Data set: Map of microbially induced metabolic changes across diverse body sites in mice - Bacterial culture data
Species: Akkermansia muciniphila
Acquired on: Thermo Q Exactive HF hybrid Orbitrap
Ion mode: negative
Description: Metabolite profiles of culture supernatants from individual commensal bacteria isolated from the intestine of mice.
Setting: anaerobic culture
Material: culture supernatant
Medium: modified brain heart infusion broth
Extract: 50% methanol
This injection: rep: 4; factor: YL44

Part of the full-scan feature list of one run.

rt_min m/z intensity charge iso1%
5.89 128.878 7.3e3 - -
5.90 241.093 5.6e4 1 7
5.90 222.983 4.0e4 - -
5.90 257.113 3.0e4 - -
5.90 267.071 1.6e4 - -
5.90 329.109 8.9e3 - -
5.91 300.925 4.1e4 1 11
5.91 222.909 2.2e4 - -
5.91 85.999 2.0e4 - -
5.91 170.870 1.5e4 - -
5.91 227.959 9.0e3 - -
5.91 193.876 9.0e3 - -
5.91 472.038 6.8e3 - -
5.91 403.160 6.6e3 - -
5.92 356.145 2.8e4 - -
5.92 230.943 1.2e4 - -
5.92 178.920 9.9e3 - -
5.92 378.868 6.8e3 - -
5.94 94.995 9.8e3 - -
5.95 612.286 6.0e4 1 25
5.95 188.948 4.0e4 - -
5.95 171.986 3.8e4 - -
5.95 189.931 3.6e4 - -
5.95 430.028 3.6e4 - -
5.95 145.941 2.1e4 - -
5.95 186.933 2.0e4 - -
5.95 368.912 1.4e4 - -
5.95 634.268 7.1e3 - -
5.95 156.872 6.7e3 - -
5.95 119.036 6.3e3 - -
5.96 337.150 3.4e4 1 16
5.96 471.259 3.4e4 1 32
5.96 182.896 2.4e4 - -
5.96 215.066 8.2e3 - -
5.96 439.218 7.9e3 - -
5.96 285.111 7.4e3 - -
5.96 180.923 7.1e3 - -
5.96 339.166 6.9e3 - -
5.98 295.140 3.9e4 - -
5.98 334.151 2.3e4 - -
5.98 269.130 9.2e3 - -
5.98 482.260 6.7e3 - -
6.00 235.925 6.3e4 - -
6.00 136.909 3.6e4 - -
6.00 163.060 3.6e4 - -
6.00 242.077 3.2e4 - -
6.00 129.019 3.0e4 - -
6.00 240.910 2.1e4 - -
6.00 228.062 2.0e4 - -
6.00 225.061 1.9e4 - -
6.00 338.858 1.5e4 - -
6.00 516.181 1.5e4 1 26
6.00 173.008 1.5e4 - -
6.00 463.179 1.4e4 - -
6.00 498.015 1.4e4 - -
6.00 314.134 1.2e4 - -
6.00 112.963 1.1e4 - -
6.00 138.906 1.1e4 - -
6.00 172.867 9.1e3 - -
6.00 186.113 7.6e3 - -
6.00 194.990 7.6e3 - -
6.00 408.821 7.5e3 - -
6.00 386.839 7.4e3 - -
6.00 362.134 7.4e3 - -
6.01 327.130 2.9e4 - -
6.01 288.082 2.1e4 - -
6.01 85.029 6.4e3 - -
6.03 443.176 6.5e4 1 17
6.03 92.920 1.1e4 - -
6.04 277.154 6.2e4 1 13
6.04 147.941 2.0e4 - -
6.04 229.118 1.5e4 - -
6.04 465.158 1.1e4 - -
6.04 493.262 7.3e3 - -
6.04 104.035 6.4e3 - -
6.05 129.016 1.4e4 - -
6.05 203.905 8.1e3 - -
6.05 253.936 7.5e3 - -
6.06 387.285 1.3e4 - -
6.08 355.161 1.8e4 - -
6.08 491.153 1.7e4 - -
6.08 543.166 1.5e4 1 20
6.08 296.064 1.4e4 - -
6.08 126.880 8.8e3 - -
6.08 360.195 8.1e3 - -
6.08 559.140 7.0e3 - -
6.08 349.865 6.7e3 - -
6.08 454.194 6.3e3 - -
6.09 553.122 1.2e4 - -
6.10 295.126 4.9e4 1 13
6.10 327.063 9.6e3 - -
6.10 311.100 7.4e3 - -
6.10 256.082 7.1e3 - -
6.10 468.244 6.8e3 - -
6.11 336.857 4.3e4 - -
6.11 191.928 3.7e4 - -
6.11 378.127 1.2e4 - -
6.11 100.953 1.2e4 - -
6.11 253.082 1.0e4 - -
6.11 299.097 7.4e3 - -
6.13 340.223 3.1e4 1 20
6.13 302.150 2.0e4 - -
6.13 369.176 1.9e4 - -
6.13 100.933 1.5e4 - -
6.13 388.117 1.4e4 - -
6.13 150.055 1.1e4 - -
6.13 250.883 6.7e3 - -
6.14 503.285 4.3e4 1 33
6.15 293.149 1.8e4 - -
6.15 229.045 1.6e4 - -
6.15 190.976 8.9e3 - -
6.15 181.877 6.8e3 - -
6.15 571.273 6.6e3 - -
6.16 306.944 1.5e4 - -
6.16 295.111 1.1e4 - -
6.16 207.930 9.8e3 - -
6.18 314.207 2.0e4 - -
6.18 472.831 1.3e4 - -
6.18 274.889 1.3e4 - -
6.18 404.844 1.3e4 - -
6.18 436.899 1.1e4 - -
6.18 247.111 1.1e4 - -
6.18 391.172 7.7e3 - -
6.18 112.975 6.9e3 - -
6.19 112.963 4.7e4 - -
6.19 306.156 4.2e4 - -
6.19 283.126 2.9e4 - -
6.19 459.154 2.7e4 - -
6.19 192.932 2.0e4 - -
6.19 228.062 9.7e3 - -
6.19 352.161 8.4e3 - -
6.20 123.911 2.3e4 - -
6.20 481.135 6.8e3 - -
6.21 113.007 6.3e4 - -
6.21 363.113 1.1e4 - -
6.21 203.929 6.7e3 - -
6.23 350.070 4.8e4 1 14
6.23 129.975 3.3e4 - -
6.23 253.043 2.1e4 - -
6.23 329.114 2.0e4 - -
6.23 418.057 1.6e4 - -
6.23 396.137 1.0e4 - -
6.23 350.132 1.0e4 - -
6.23 397.101 7.1e3 - -
6.23 321.030 6.8e3 - -
6.24 123.911 2.7e4 - -
6.24 283.119 1.4e4 - -
6.24 267.091 9.7e3 - -
6.24 273.072 9.4e3 - -
6.24 486.044 6.9e3 - -
6.25 182.874 3.7e4 - -
6.25 112.975 1.4e4 - -
6.25 181.881 1.0e4 - -
6.26 342.876 5.0e4 - -
6.26 293.149 3.8e4 - -
6.26 287.970 2.4e4 - -
6.26 634.322 1.4e4 1 42
6.26 146.908 1.2e4 - -
6.26 361.137 9.2e3 - -
6.26 207.050 8.8e3 - -
6.27 263.139 4.8e4 - -
6.27 331.126 1.3e4 - -
6.27 394.194 1.0e4 - -
6.27 125.963 7.4e3 - -
6.27 243.061 6.8e3 - -
6.27 467.080 6.6e3 - -
6.28 234.831 7.3e3 - -
6.28 578.892 6.6e3 - -
6.28 433.900 6.4e3 - -
6.29 88.040 6.5e3 - -
6.31 112.975 1.9e4 - -
6.31 371.899 7.5e3 - -
6.32 290.970 4.8e4 1 10
6.32 314.134 1.7e4 - -
6.32 112.977 1.5e4 - -
6.32 112.992 1.5e4 - -
6.32 494.931 1.4e4 - -
6.32 100.933 1.4e4 - -
6.32 399.090 1.3e4 - -
6.32 374.931 1.2e4 - -
6.32 165.902 1.1e4 - -
6.32 425.202 8.9e3 - -
6.32 442.918 7.9e3 - -
6.33 328.902 3.0e4 - -
6.33 324.906 2.7e4 - -
6.33 426.944 2.1e4 - -
6.33 355.957 2.0e4 - -
6.33 316.165 1.3e4 - -
6.33 259.915 9.1e3 - -
6.33 510.905 8.3e3 - -
6.33 436.877 8.0e3 - -
6.33 662.828 6.3e3 - -
6.34 358.957 3.7e4 - -
6.34 598.851 3.5e4 - -
6.34 478.850 3.3e4 - -
6.34 327.905 2.2e4 - -
6.34 292.985 2.1e4 - -
6.34 688.830 1.8e4 - -
6.34 112.993 1.7e4 - -
6.34 537.885 1.7e4 1 37
